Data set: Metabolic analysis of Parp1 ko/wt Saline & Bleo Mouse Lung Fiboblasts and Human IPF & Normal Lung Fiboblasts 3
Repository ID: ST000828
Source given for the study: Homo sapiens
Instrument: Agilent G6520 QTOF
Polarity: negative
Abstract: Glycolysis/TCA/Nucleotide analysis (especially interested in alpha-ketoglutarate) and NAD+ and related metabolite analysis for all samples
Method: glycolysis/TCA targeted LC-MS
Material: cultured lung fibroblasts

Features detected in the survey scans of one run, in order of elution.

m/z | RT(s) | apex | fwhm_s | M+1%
293.178 | 458 | 6.1e2 | 28 | -
187.099 | 458 | 5.4e2 | 11 | -
345.002 | 458 | 4.8e2 | 9 | -
271.085 | 459 | 9.1e2 | 52 | -
262.062 | 461 | 7.9e2 | 9 | -
1006.981 | 461 | 6.0e2 | 84 | -
152.931 | 462 | 9.1e2 | 24 | -
756.984 | 462 | 5.1e2 | 45 | -
258.921 | 463 | 1.0e3 | 39 | -
225.078 | 463 | 6.8e2 | 29 | -
593.979 | 464 | 5.7e2 | 18 | -
423.090 | 465 | 7.8e2 | 7 | -
664.415 | 465 | 6.0e2 | 12 | -
92.928 | 465 | 5.9e2 | 55 | -
924.050 | 465 | 5.9e2 | 22 | -
210.928 | 466 | 7.5e2 | 14 | -
330.915 | 466 | 5.9e2 | 7 | -
969.004 | 466 | 5.4e2 | 9 | -
151.047 | 466 | 4.9e2 | 11 | -
177.040 | 467 | 9.7e2 | 34 | -
1034.990 | 467 | 7.9e2 | 89 | -
136.931 | 467 | 5.8e2 | 17 | -
1036.070 | 467 | 5.3e2 | 14 | -
882.016 | 467 | 5.2e2 | 33 | -
286.099 | 467 | 4.9e2 | 11 | -
311.166 | 468 | 8.7e2 | 32 | -
603.958 | 468 | 7.3e2 | 18 | -
249.976 | 468 | 6.6e2 | 39 | -
303.226 | 468 | 5.8e2 | 18 | -
142.021 | 468 | 5.6e2 | 29 | -
130.993 | 469 | 5.2e2 | 8 | -
347.005 | 469 | 5.2e2 | 7 | -
116.072 | 469 | 5.1e2 | 6 | -
174.990 | 470 | 1.0e3 | 70 | -
316.065 | 472 | 7.7e2 | 21 | -
199.169 | 473 | 7.2e2 | 40 | -
132.899 | 473 | 5.8e2 | 42 | -
357.932 | 474 | 9.6e2 | 14 | -
1046.007 | 474 | 9.0e2 | 55 | -
347.011 | 474 | 7.2e2 | 17 | -
1176.236 | 474 | 6.8e2 | 13 | -
387.014 | 474 | 6.7e2 | 8 | -
1034.995 | 474 | 6.3e2 | 6 | -
960.973 | 474 | 5.5e2 | 14 | -
121.031 | 476 | 1.1e3 | 20 | -
210.931 | 476 | 8.2e2 | 44 | -
250.041 | 476 | 8.1e2 | 22 | -
183.004 | 476 | 7.0e2 | 33 | -
303.232 | 476 | 6.3e2 | 7 | -
603.956 | 477 | 8.1e2 | 42 | -
329.091 | 477 | 8.0e2 | 32 | -
481.964 | 477 | 5.3e2 | 64 | -
197.058 | 478 | 5.9e2 | 10 | -
197.808 | 478 | 4.9e2 | 20 | -
265.147 | 479 | 6.6e2 | 34 | -
113.022 | 479 | 5.5e2 | 31 | -
185.152 | 479 | 4.8e2 | 11 | -
235.180 | 480 | 8.3e2 | 11 | -
357.927 | 480 | 7.0e2 | 7 | -
286.105 | 480 | 5.4e2 | 12 | -
796.019 | 482 | 9.9e2 | 40 | -
330.920 | 482 | 6.7e2 | 40 | -
339.031 | 482 | 5.6e2 | 11 | -
347.090 | 483 | 7.7e2 | 9 | -
994.026 | 483 | 6.1e2 | 60 | -
593.972 | 483 | 5.5e2 | 26 | -
345.008 | 483 | 4.9e2 | 10 | -
225.078 | 484 | 7.1e2 | 10 | -
209.069 | 484 | 6.4e2 | 7 | -
858.978 | 485 | 5.4e2 | 87 | -
347.083 | 486 | 6.3e2 | 13 | -
313.079 | 486 | 6.2e2 | 9 | -
211.065 | 488 | 6.9e2 | 28 | -
293.176 | 488 | 5.8e2 | 19 | -
250.038 | 489 | 9.1e2 | 10 | -
183.004 | 489 | 8.1e2 | 50 | -
195.030 | 489 | 6.6e2 | 12 | -
279.228 | 489 | 5.5e2 | 11 | -
968.998 | 489 | 4.9e2 | 12 | -
1008.003 | 490 | 9.5e2 | 89 | -
693.970 | 492 | 9.9e2 | 104 | -
423.092 | 492 | 9.0e2 | 45 | -
116.075 | 492 | 6.1e2 | 21 | -
347.006 | 493 | 8.7e2 | 18 | -
1034.998 | 493 | 5.1e2 | 6 | -
142.020 | 493 | 4.9e2 | 25 | -
417.074 | 494 | 8.1e2 | 54 | -
138.020 | 494 | 7.3e2 | 43 | -
276.050 | 494 | 7.2e2 | 19 | -
388.131 | 495 | 7.3e2 | 38 | -
347.090 | 498 | 6.3e2 | 10 | -
176.989 | 499 | 9.0e2 | 53 | -
132.898 | 499 | 6.4e2 | 10 | -
242.173 | 500 | 9.9e2 | 7 | -
299.001 | 500 | 9.0e2 | 27 | -
265.144 | 500 | 6.6e2 | 9 | -
269.244 | 501 | 7.7e2 | 14 | -
1034.985 | 501 | 5.4e2 | 11 | -
218.006 | 502 | 4.8e2 | 16 | -
435.082 | 503 | 7.6e2 | 10 | -
276.047 | 503 | 6.0e2 | 21 | -
325.017 | 503 | 5.9e2 | 14 | -
199.170 | 505 | 6.7e2 | 13 | -
250.037 | 506 | 7.6e2 | 10 | -
884.007 | 506 | 5.7e2 | 55 | -
151.051 | 508 | 9.9e2 | 12 | -
239.060 | 508 | 9.4e2 | 27 | -
796.027 | 508 | 7.9e2 | 13 | -
593.977 | 508 | 6.5e2 | 10 | -
709.938 | 508 | 6.0e2 | 37 | -
225.080 | 509 | 7.7e2 | 21 | -
269.249 | 510 | 7.1e2 | 6 | -
388.129 | 510 | 6.6e2 | 18 | -
329.094 | 511 | 6.5e2 | 15 | -
258.922 | 512 | 9.3e2 | 22 | -
347.091 | 512 | 5.8e2 | 17 | -
265.149 | 513 | 6.5e2 | 14 | -
828.987 | 514 | 8.1e2 | 77 | -
305.247 | 514 | 7.1e2 | 26 | -
347.012 | 514 | 6.6e2 | 15 | -
152.932 | 514 | 5.6e2 | 17 | -
962.998 | 514 | 4.8e2 | 12 | -
181.003 | 517 | 5.3e2 | 27 | -
195.032 | 518 | 7.2e2 | 20 | -
380.986 | 518 | 6.8e2 | 8 | -
138.017 | 518 | 5.6e2 | 4 | -
1080.007 | 518 | 5.4e2 | 5 | -
347.007 | 519 | 7.0e2 | 39 | -
316.059 | 520 | 7.8e2 | 7 | -
115.041 | 520 | 5.5e2 | 12 | -
1005.010 | 522 | 6.5e2 | 35 | -
423.087 | 522 | 5.5e2 | 8 | -
271.086 | 523 | 8.0e2 | 43 | -
709.939 | 523 | 7.0e2 | 32 | -
357.928 | 524 | 9.0e2 | 31 | -
339.026 | 524 | 5.5e2 | 11 | -
176.991 | 525 | 8.1e2 | 7 | -
330.916 | 525 | 7.2e2 | 38 | -
325.021 | 525 | 5.3e2 | 8 | -
347.083 | 525 | 4.9e2 | 12 | -
305.019 | 526 | 1.0e3 | 56 | -
210.931 | 526 | 8.2e2 | 31 | -
279.228 | 526 | 6.8e2 | 17 | -
249.972 | 526 | 5.6e2 | 6 | -
113.021 | 526 | 5.5e2 | 41 | -
265.145 | 526 | 5.3e2 | 11 | -
132.899 | 527 | 6.7e2 | 125 | -
276.045 | 529 | 9.4e2 | 20 | -
269.246 | 529 | 8.7e2 | 11 | -
969.001 | 529 | 6.4e2 | 36 | -
276.050 | 530 | 8.7e2 | 18 | -
130.088 | 530 | 6.4e2 | 8 | -
909.057 | 530 | 6.0e2 | 16 | -
417.069 | 531 | 8.1e2 | 59 | -
194.905 | 533 | 1.1e3 | 14 | -
1046.006 | 533 | 7.1e2 | 37 | -
232.923 | 533 | 5.8e2 | 12 | -
387.020 | 534 | 5.9e2 | 11 | -
249.972 | 534 | 5.9e2 | 17 | -
142.019 | 535 | 6.1e2 | 21 | -
388.129 | 536 | 6.0e2 | 10 | -
211.063 | 536 | 5.2e2 | 25 | -
174.990 | 537 | 8.6e2 | 80 | -
994.028 | 537 | 5.9e2 | 40 | -
313.079 | 537 | 5.6e2 | 33 | -
92.926 | 537 | 5.3e2 | 10 | -
176.989 | 538 | 1.0e3 | 14 | -
897.019 | 538 | 6.7e2 | 32 | -
692.968 | 538 | 4.9e2 | 7 | -
165.040 | 539 | 6.5e2 | 15 | -
262.059 | 541 | 8.1e2 | 51 | -
305.019 | 542 | 9.6e2 | 25 | -
250.042 | 542 | 9.4e2 | 6 | -
316.061 | 542 | 8.2e2 | 19 | -
985.013 | 542 | 4.9e2 | 10 | -
258.920 | 543 | 9.7e2 | 35 | -
435.082 | 543 | 8.9e2 | 46 | -
757.977 | 543 | 6.4e2 | 30 | -
183.004 | 543 | 6.1e2 | 7 | -
187.095 | 543 | 5.5e2 | 10 | -
195.031 | 545 | 6.1e2 | 15 | -
271.155 | 545 | 5.0e2 | 21 | -
195.036 | 546 | 5.7e2 | 9 | -
174.987 | 547 | 7.5e2 | 19 | -
450.100 | 547 | 5.0e2 | 15 | -
210.932 | 548 | 8.9e2 | 15 | -
151.050 | 548 | 6.9e2 | 12 | -
311.167 | 549 | 7.2e2 | 52 | -
437.104 | 549 | 5.1e2 | 16 | -
92.927 | 550 | 5.7e2 | 6 | -
181.001 | 550 | 5.6e2 | 10 | -
192.958 | 550 | 5.3e2 | 12 | -
116.928 | 551 | 7.2e2 | 43 | -
187.098 | 551 | 6.2e2 | 21 | -
715.979 | 552 | 7.4e2 | 27 | -
725.527 | 552 | 4.9e2 | 28 | -
269.247 | 554 | 8.5e2 | 23 | -
250.039 | 554 | 8.0e2 | 13 | -
423.087 | 554 | 7.9e2 | 19 | -
330.917 | 554 | 6.0e2 | 11 | -
